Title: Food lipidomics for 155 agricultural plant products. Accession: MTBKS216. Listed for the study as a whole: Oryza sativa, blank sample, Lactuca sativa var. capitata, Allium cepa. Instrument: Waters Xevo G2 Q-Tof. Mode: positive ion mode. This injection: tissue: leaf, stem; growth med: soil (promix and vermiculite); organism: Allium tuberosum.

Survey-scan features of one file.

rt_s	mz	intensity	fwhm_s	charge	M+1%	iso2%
426	689.486	3.2e2	8	-	-	-
426	873.693	3.1e2	6	-	-	-
426	847.751	3.0e2	7	-	-	-
426	392.288	2.9e2	7	-	-	-
428	892.524	8.4e2	7	-	-	-
428	190.956	5.9e2	9	-	-	-
428	845.590	4.7e2	6	-	-	-
429	1006.805	1.4e3	5	1	72	-
429	912.648	1.0e3	5	1	25	-
429	960.763	9.5e2	6	-	-	-
429	966.816	9.3e2	8	-	-	-
429	808.681	7.6e2	4	-	-	-
429	809.691	7.5e2	5	-	-	-
429	962.756	6.3e2	3	-	-	-
429	783.555	4.4e2	11	-	-	-
429	786.607	3.7e2	10	-	-	-
429	979.776	3.6e2	4	-	-	-
430	895.686	1.2e3	8	-	-	-
430	1010.854	1.1e3	6	-	-	-
430	1020.821	1.1e3	6	1	51	-
430	918.750	9.6e2	6	-	-	-
430	946.756	7.5e2	5	-	-	-
430	1471.012	4.4e2	14	-	-	-
430	1452.980	4.3e2	8	-	-	-
430	808.649	3.9e2	7	-	-	-
430	855.508	2.6e2	6	-	-	-
430	738.662	2.6e2	10	-	-	-
431	873.575	1.2e3	5	-	-	-
431	904.739	9.5e2	6	1	78	-
431	967.836	6.3e2	8	-	-	-
432	595.488	1.2e3	5	-	-	-
432	873.649	4.8e2	4	-	-	-
432	807.630	4.8e2	4	-	-	-
432	907.533	4.5e2	5	-	-	-
432	129.100	3.7e2	7	-	-	-
432	147.929	8.6e2	11	-	-	-
432	1441.965	6.2e2	3	-	-	-
432	919.741	5.8e2	4	-	-	-
432	171.147	4.1e2	13	-	-	-
432	279.159	3.8e2	10	-	-	-
